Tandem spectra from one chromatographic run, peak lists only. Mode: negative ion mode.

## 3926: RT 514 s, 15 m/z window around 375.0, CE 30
strong (>30%): 57.033 59.012 87.007 97.064 102.955 104.953 112.984 146.960 174.955 311.169
medium (5-30%): 61.987 62.771 73.028 76.601 83.049 84.989 85.028 92.927 95.048 99.044 110.679 113.059 125.059 132.572 143.070 161.140 175.701 183.012 194.981 196.944 213.177 238.933 242.944 286.129 368.363 371.207

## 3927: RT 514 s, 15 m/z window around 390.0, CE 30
strong (>30%): 57.033 87.007 97.064 112.984 325.184
medium (5-30%): 59.012 61.987 73.028 83.049 92.927 94.923 95.049 96.959 102.955 108.020 111.044 111.080 113.060 115.919 123.044 139.075 143.070 166.767 183.011 203.743 255.234 326.188 339.295

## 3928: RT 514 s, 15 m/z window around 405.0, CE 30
strong (>30%): 57.033 59.012 83.049 87.007 92.926 97.065 112.984 113.059 339.200
medium (5-30%): 58.828 61.987 66.519 67.165 67.852 68.065 71.012 71.095 73.028 79.739 85.913 94.924 95.049 99.044 102.955 105.366 115.920 134.178 143.070 163.330 164.178 173.210 173.991 250.003 280.417 396.765 399.332

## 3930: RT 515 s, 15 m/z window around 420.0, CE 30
strong (>30%): 57.033 59.012 83.049 87.007 102.955 112.984
medium (5-30%): 54.700 71.012 73.028 80.963 81.033 83.581 84.989 87.044 92.926 97.065 99.005 99.044 104.952 109.064 113.060 132.980 160.356 190.944 194.981 222.976 387.278 389.255

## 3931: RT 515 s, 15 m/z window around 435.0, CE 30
strong (>30%): 102.955 112.984
medium (5-30%): 56.631 57.033 59.012 61.987 66.515 71.012 73.028 74.775 83.049 84.688 84.989 87.007 92.927 96.958 97.064 99.044 102.039 104.952 107.847 113.059 143.070 146.960 160.976 194.981 204.959 236.988 261.000 403.272 435.297

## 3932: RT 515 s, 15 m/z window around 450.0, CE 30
strong (>30%): 112.984
medium (5-30%): 57.033 59.012 73.028 83.049 87.007 97.064 99.044 102.955 104.952 111.081 113.059 146.960 174.955 194.981 316.947
weak (<5%): 61.987 72.752 75.007 81.430 92.926 95.049 97.028 103.032 104.413 111.044 132.458 143.070 160.566 165.914 210.190 325.184 398.247 449.323

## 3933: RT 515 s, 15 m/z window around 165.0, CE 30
strong (>30%): 68.994
weak (<5%): 69.998 102.987 130.982

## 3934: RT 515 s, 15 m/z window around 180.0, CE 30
strong (>30%): 108.995 112.984 118.965 146.960 154.946 168.962 177.018
medium (5-30%): 57.033 59.012 76.969 83.049 87.007 89.038 94.979 97.064 105.033 111.080 125.096 133.028 135.044 138.951 142.065 149.023 153.018 169.962 178.021 179.034
weak (<5%): 71.012 73.028 110.974 115.038 123.008 129.054 170.960 172.957 174.955

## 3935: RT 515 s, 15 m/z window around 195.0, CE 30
strong (>30%): 168.962
medium (5-30%): 57.033 61.987 87.007 97.064 108.995 115.919 123.010 125.023 125.096 129.055 139.112 152.967 154.946 155.107 163.003 166.983 169.963 182.978 186.973 191.107 195.138
weak (<5%): 59.012 73.028 76.969 83.049 95.049 109.064 111.044 111.080 113.059 130.943 153.091 164.968 165.004 190.998

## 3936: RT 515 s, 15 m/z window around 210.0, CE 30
strong (>30%): 168.962 182.978
medium (5-30%): 57.033 144.008 169.962 170.958 183.977 184.973 196.993 197.991 200.988 204.029 207.138
weak (<5%): 59.012 71.012 73.028 87.007 93.033 97.064 111.080 113.059 121.065 125.096 138.951 139.112 143.070 152.967 154.947 167.143 171.019 171.101 172.003 178.910 186.972 192.005 207.011

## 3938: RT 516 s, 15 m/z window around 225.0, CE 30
strong (>30%): 196.993
medium (5-30%): 57.033 92.927 130.982 152.967 166.983 197.993 198.989
weak (<5%): 59.012 73.028 83.049 87.007 94.923 97.064 99.044 102.955 102.987 104.952 108.995 111.080 112.985 125.095 132.980 134.956 137.096 146.960 153.966 154.964 158.977 160.975 164.967 167.983 180.965 181.158 183.138 194.980

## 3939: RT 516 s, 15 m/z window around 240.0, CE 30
strong (>30%): 57.033 59.012 87.007 102.955 104.952 112.984 146.960 174.955
medium (5-30%): 68.994 73.028 84.989 85.028 97.064 99.044 108.020 111.080 113.059 118.965 129.054 132.980 135.080 150.991 153.091 154.946 171.101 173.023 181.002 192.005 195.139 197.155 208.997 233.154 236.987 239.068 239.091 240.048

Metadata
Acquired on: Thermo Q Exactive Orbitrap
Material: small molecule standard mixes
Run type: standard
Method: negative ion mode, C18 reversed phase
Sample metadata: pulldowngroup: standards; chromatography: Reversed phase; Thermo Hypersil GOLD aQ C18 (100 x 2.1mm,1.9um); sample source: standards (STD)
Study: The native small molecule interaction landscape of transcription factors and essential enzymes in E. coli
